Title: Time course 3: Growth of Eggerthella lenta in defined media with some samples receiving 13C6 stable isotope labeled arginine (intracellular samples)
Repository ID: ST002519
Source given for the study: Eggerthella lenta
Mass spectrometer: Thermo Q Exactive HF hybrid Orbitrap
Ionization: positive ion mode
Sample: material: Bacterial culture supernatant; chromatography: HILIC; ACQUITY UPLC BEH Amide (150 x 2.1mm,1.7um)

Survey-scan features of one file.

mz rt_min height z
214.057 5.34 7.4e4 -
214.043 5.34 4.7e4 -
239.150 5.35 5.6e4 -
246.243 5.35 5.2e4 -
639.732 5.35 5.0e4 -
77.039 5.36 6.9e5 -
136.062 5.36 1.4e5 -
111.969 5.36 1.4e5 -
182.978 5.36 8.2e4 -
125.090 5.36 7.7e4 -
224.989 5.36 5.8e4 -
218.091 5.36 5.2e4 -
159.113 5.37 3.5e5 1
214.034 5.37 3.1e5 -
196.162 5.37 2.4e5 -
120.066 5.37 2.2e5 -
60.058 5.37 9.6e4 -
196.156 5.37 7.6e4 -
198.160 5.37 6.9e4 -
139.999 5.37 5.9e4 -
209.092 5.37 5.8e4 -
106.050 5.37 5.6e4 -
72.081 5.38 7.9e5 -
90.055 5.38 4.2e5 -
115.087 5.38 3.9e5 -
131.118 5.38 3.5e5 -
120.104 5.38 1.7e5 -
215.104 5.38 1.4e5 -
117.102 5.38 1.1e5 -
196.184 5.38 1.1e5 -
169.097 5.38 1.1e5 -
196.152 5.38 7.8e4 -
215.151 5.38 4.3e4 -
202.180 5.39 1.2e5 -
197.168 5.39 1.0e5 -
231.103 5.39 6.0e4 -
198.198 5.40 7.7e4 -
194.118 5.40 6.8e4 -
196.118 5.40 5.5e4 -
206.067 5.40 4.3e4 -
343.212 5.41 4.4e4 -
214.126 5.42 7.3e4 -
214.133 5.42 5.3e4 -
214.045 5.42 4.4e4 -
134.118 5.43 6.1e5 1
196.180 5.44 2.4e5 -
231.130 5.44 7.1e4 -
143.959 5.45 2.8e5 -
214.116 5.45 1.8e5 -
89.060 5.45 7.2e4 -
628.383 5.45 4.7e4 -
234.115 5.46 6.2e4 -
88.076 5.47 8.2e5 -
104.107 5.47 1.4e5 -
392.247 5.47 8.4e4 -
198.196 5.47 7.9e4 -
196.119 5.47 7.5e4 -
214.031 5.48 3.0e5 1
107.049 5.48 1.3e5 -
134.081 5.48 1.1e5 -
219.048 5.48 6.4e4 -
241.228 5.48 5.1e4 -
196.218 5.48 5.1e4 -
135.102 5.48 4.5e4 -
214.067 5.50 2.0e5 -
196.156 5.50 8.4e4 -
231.103 5.51 5.9e4 -
213.208 5.52 8.3e4 -
197.166 5.52 6.1e4 -
60.045 5.53 7.4e5 -
60.064 5.53 3.9e5 -
214.037 5.53 1.7e5 -
99.014 5.53 7.3e4 -
121.065 5.54 3.9e5 1
110.060 5.54 3.2e5 -
214.146 5.54 3.0e5 -
214.064 5.54 1.1e5 -
231.130 5.54 6.7e4 -
77.039 5.54 7.0e5 -
182.995 5.54 8.3e4 -
584.357 5.54 7.7e4 -
84.056 5.54 7.6e4 -
158.035 5.54 4.6e4 -
60.064 5.58 3.2e5 -
200.075 5.58 5.0e4 -
118.067 5.58 4.7e4 -
90.091 5.58 6.0e5 -
61.040 5.58 3.0e5 -
214.126 5.59 9.2e4 -
214.050 5.59 6.9e4 -
214.057 5.59 6.8e4 -
214.150 5.61 2.4e5 -
270.098 5.61 1.7e5 -
196.121 5.61 6.5e4 -
138.055 5.61 4.7e4 -
64.016 5.61 4.5e4 -
214.033 5.62 3.2e5 -
148.043 5.62 9.3e4 -
170.093 5.62 9.3e4 -
223.054 5.62 5.9e4 -
